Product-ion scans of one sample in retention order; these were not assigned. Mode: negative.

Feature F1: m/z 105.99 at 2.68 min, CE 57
53.08 (2), 60.00 (100), 83.14 (3), 105.99 (13)

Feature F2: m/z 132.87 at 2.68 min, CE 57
75.79 (2), 83.92 (1), 132.87 (100)

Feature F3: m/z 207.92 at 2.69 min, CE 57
51.65 (3), 56.65 (3), 61.99 (100), 67.06 (3), 83.29 (3), 87.93 (8), 90.02 (3), 99.05 (3), 103.92 (20), 104.93 (5), 119.94 (8), 123.95 (10), 135.86 (3), 141.32 (3), 157.86 (6), 159.86 (10), 163.85 (3), 163.93 (26)

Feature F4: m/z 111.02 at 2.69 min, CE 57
55.41 (34), 56.12 (37), 56.44 (35), 75.29 (32), 81.13 (35), 96.11 (35), 103.78 (35), 111.02 (100)

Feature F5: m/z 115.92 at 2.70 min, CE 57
53.70 (7), 59.40 (7), 62.26 (7), 72.05 (49), 73.03 (44), 87.65 (7), 89.01 (22), 93.58 (9), 98.02 (67), 99.93 (100), 104.43 (8), 115.92 (14), 116.03 (19), 116.04 (26), 116.07 (33)

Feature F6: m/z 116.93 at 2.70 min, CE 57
60.97 (2), 68.70 (2), 73.03 (58), 76.08 (2), 99.01 (6), 99.93 (74), 100.93 (4), 102.51 (2), 104.77 (2), 116.91 (2), 116.93 (100), 117.02 (10)

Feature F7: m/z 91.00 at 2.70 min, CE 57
63.33 (100)

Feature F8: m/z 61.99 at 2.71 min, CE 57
61.99 (100)

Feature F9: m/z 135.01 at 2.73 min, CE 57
53.26 (1), 55.37 (1), 134.87 (100), 134.90 (5)

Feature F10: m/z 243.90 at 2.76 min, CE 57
61.99 (100), 103.92 (3), 151.91 (3), 197.91 (15), 215.92 (3), 243.90 (40)

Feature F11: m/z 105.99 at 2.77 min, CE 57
60.00 (100), 98.06 (2), 105.99 (12)

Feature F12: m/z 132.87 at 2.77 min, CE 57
54.53 (1), 60.99 (1), 63.88 (1), 69.32 (2), 74.20 (1), 118.74 (1), 132.87 (100)

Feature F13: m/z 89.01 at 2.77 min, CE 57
62.37 (21), 69.67 (20), 74.35 (26), 87.16 (24), 89.02 (100)

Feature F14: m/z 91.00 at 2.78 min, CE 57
50.78 (81), 54.18 (87), 59.39 (83), 64.57 (100), 81.68 (85)

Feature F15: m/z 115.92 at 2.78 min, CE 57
55.67 (9), 72.05 (33), 73.03 (35), 79.94 (8), 89.01 (27), 98.02 (63), 99.01 (10), 99.93 (100), 104.29 (11), 115.92 (14), 116.03 (21), 116.04 (33), 116.07 (27)

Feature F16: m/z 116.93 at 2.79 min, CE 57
50.45 (2), 54.45 (2), 73.03 (77), 74.63 (2), 74.96 (2), 75.67 (2), 91.56 (2), 93.80 (2), 98.25 (2), 99.01 (5), 99.93 (80), 100.93 (2), 116.93 (100), 117.02 (10)

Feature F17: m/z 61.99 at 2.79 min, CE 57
61.99 (100)

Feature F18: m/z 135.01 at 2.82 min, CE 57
70.26 (2), 113.60 (2), 134.87 (100), 134.90 (3)

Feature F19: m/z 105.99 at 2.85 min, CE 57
51.51 (3), 53.71 (3), 60.00 (100), 68.75 (3), 105.99 (15)

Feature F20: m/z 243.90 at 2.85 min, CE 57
61.99 (100), 103.92 (4), 151.91 (3), 197.91 (16), 215.92 (3), 243.90 (32)

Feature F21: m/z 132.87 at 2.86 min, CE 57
50.38 (2), 51.72 (2), 64.06 (2), 86.78 (2), 100.07 (2), 105.86 (2), 132.87 (100)

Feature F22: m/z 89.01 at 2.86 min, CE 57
54.49 (17), 57.66 (16), 61.43 (19), 69.18 (16), 73.13 (18), 87.13 (18), 89.02 (100)

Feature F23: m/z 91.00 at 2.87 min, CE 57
50.19 (80), 65.69 (93), 72.14 (90), 77.13 (84), 91.03 (100)

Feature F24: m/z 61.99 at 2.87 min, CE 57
61.99 (100)

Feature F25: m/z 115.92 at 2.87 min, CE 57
70.03 (9), 72.05 (31), 73.03 (46), 75.37 (7), 89.01 (20), 98.02 (73), 98.38 (7), 99.93 (100), 100.81 (7), 100.90 (8), 115.92 (18), 116.03 (15), 116.04 (29), 116.07 (29)

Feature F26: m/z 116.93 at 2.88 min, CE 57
63.74 (2), 68.62 (2), 73.03 (60), 74.59 (2), 76.14 (2), 93.58 (2), 99.01 (6), 99.93 (80), 109.11 (2), 116.93 (100), 117.02 (14)

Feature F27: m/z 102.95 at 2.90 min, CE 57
60.80 (41), 64.71 (40), 82.46 (41), 87.93 (100)

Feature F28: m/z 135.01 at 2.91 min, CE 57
72.69 (2), 93.80 (2), 113.52 (2), 118.44 (2), 134.87 (100), 134.90 (3)

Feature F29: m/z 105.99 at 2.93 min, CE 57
60.00 (100), 62.75 (2), 73.43 (2), 105.99 (9)

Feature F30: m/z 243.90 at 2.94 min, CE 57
61.99 (100), 89.93 (2), 103.92 (3), 151.91 (2), 197.91 (15), 215.92 (3), 243.90 (39)

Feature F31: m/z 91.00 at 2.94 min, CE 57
50.19 (76), 50.93 (84), 51.12 (94), 53.79 (92), 56.39 (80), 61.78 (88), 62.17 (77), 64.49 (89), 65.26 (78), 68.20 (75), 68.84 (100), 69.69 (89), 70.35 (76), 70.98 (77), 75.84 (75), 75.99 (75), 76.88 (79), 76.89 (79), 78.05 (76), 81.42 (80), 82.37 (76), 86.87 (76)

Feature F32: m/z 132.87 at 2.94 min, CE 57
51.87 (2), 53.47 (2), 75.89 (1), 84.48 (2), 117.28 (2), 121.88 (2), 132.87 (100)

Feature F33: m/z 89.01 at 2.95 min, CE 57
65.39 (26), 79.10 (28), 84.77 (24), 89.02 (100)

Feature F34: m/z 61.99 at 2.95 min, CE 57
61.99 (100)

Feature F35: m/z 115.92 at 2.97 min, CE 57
68.18 (7), 72.05 (48), 72.13 (7), 73.03 (51), 88.04 (9), 89.01 (25), 98.02 (77), 99.01 (13), 99.93 (100), 115.92 (19), 116.03 (21), 116.04 (37), 116.07 (28)

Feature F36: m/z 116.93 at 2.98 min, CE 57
68.41 (2), 73.03 (63), 84.20 (2), 85.28 (2), 97.60 (2), 99.01 (5), 99.93 (69), 100.93 (3), 116.90 (2), 116.93 (100), 117.02 (10)

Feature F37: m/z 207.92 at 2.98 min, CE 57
61.99 (100), 77.41 (4), 81.96 (3), 83.99 (4), 84.21 (4), 87.11 (4), 87.68 (3), 87.93 (7), 103.92 (18), 118.78 (4), 119.94 (6), 123.95 (11), 134.76 (4), 141.45 (3), 144.65 (4), 157.86 (5), 159.86 (4), 162.84 (5), 163.93 (22)

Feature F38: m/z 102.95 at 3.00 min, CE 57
87.93 (100)

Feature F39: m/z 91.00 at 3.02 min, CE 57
59.56 (93), 63.75 (92), 70.05 (100)

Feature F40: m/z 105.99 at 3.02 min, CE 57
60.00 (100), 63.05 (3), 97.79 (3), 105.99 (12)

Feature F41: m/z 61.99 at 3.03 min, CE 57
61.99 (100)

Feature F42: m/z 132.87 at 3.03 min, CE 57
77.80 (2), 83.34 (2), 132.87 (100), 133.07 (2)

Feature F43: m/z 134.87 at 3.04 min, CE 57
134.84 (2), 134.87 (100)

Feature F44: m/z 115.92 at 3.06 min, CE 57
58.46 (7), 60.19 (7), 72.05 (39), 73.03 (42), 89.01 (20), 98.02 (56), 99.93 (100), 106.31 (8), 111.28 (8), 115.92 (20), 116.03 (16), 116.04 (24), 116.07 (30)

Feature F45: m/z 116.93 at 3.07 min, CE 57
56.27 (1), 73.03 (71), 90.94 (2), 99.01 (6), 99.93 (66), 100.93 (3), 116.93 (100), 117.02 (12)

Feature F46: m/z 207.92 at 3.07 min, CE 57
61.99 (100), 87.93 (6), 88.06 (4), 103.92 (20), 104.93 (4), 118.06 (3), 119.94 (9), 123.95 (11), 159.86 (7), 162.84 (6), 163.85 (5), 163.93 (31), 175.41 (4)

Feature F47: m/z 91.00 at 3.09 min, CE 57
52.87 (81), 60.59 (83), 85.59 (87), 86.57 (100)

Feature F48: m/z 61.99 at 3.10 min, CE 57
61.99 (100)

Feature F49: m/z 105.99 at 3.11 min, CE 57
60.00 (100), 62.70 (4), 68.75 (3), 81.77 (4), 83.98 (3), 105.99 (14)

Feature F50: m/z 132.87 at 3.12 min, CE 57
79.58 (2), 87.81 (2), 94.03 (2), 117.76 (2), 132.87 (100)

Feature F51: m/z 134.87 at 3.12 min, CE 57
81.48 (1), 118.43 (2), 134.84 (2), 134.87 (100), 134.90 (2)

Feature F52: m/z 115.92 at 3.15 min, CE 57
52.97 (6), 58.38 (8), 59.65 (9), 64.83 (6), 70.03 (7), 72.05 (42), 73.03 (41), 78.30 (7), 89.01 (30), 98.02 (67), 99.01 (9), 99.93 (100), 115.92 (22), 116.03 (20), 116.03 (28), 116.07 (27)

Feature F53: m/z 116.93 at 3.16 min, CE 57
52.63 (1), 58.70 (2), 73.03 (61), 78.22 (2), 99.01 (5), 99.93 (67), 116.93 (100), 117.02 (13)

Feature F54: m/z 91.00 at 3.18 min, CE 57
51.81 (61), 52.86 (61), 53.33 (64), 88.93 (64), 91.03 (100)

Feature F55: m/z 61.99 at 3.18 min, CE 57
61.99 (100)

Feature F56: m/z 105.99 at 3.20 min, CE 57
56.58 (2), 60.00 (100), 105.99 (11)

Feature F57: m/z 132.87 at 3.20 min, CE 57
132.87 (100)

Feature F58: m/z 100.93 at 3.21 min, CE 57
62.76 (19), 76.52 (19), 100.90 (36), 100.93 (29), 100.95 (100), 100.96 (95)

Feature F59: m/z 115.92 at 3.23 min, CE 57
72.05 (33), 73.03 (47), 75.75 (8), 89.01 (17), 90.45 (7), 91.50 (7), 98.02 (63), 99.93 (100), 115.92 (22), 116.03 (19), 116.04 (34), 116.07 (37)

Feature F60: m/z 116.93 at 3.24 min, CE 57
67.28 (2), 73.03 (55), 91.97 (2), 99.01 (4), 99.93 (66), 100.93 (4), 101.53 (2), 116.93 (100), 117.02 (10)

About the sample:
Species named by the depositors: Eggerthella lenta
MS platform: Thermo Q Exactive HF hybrid Orbitrap
Run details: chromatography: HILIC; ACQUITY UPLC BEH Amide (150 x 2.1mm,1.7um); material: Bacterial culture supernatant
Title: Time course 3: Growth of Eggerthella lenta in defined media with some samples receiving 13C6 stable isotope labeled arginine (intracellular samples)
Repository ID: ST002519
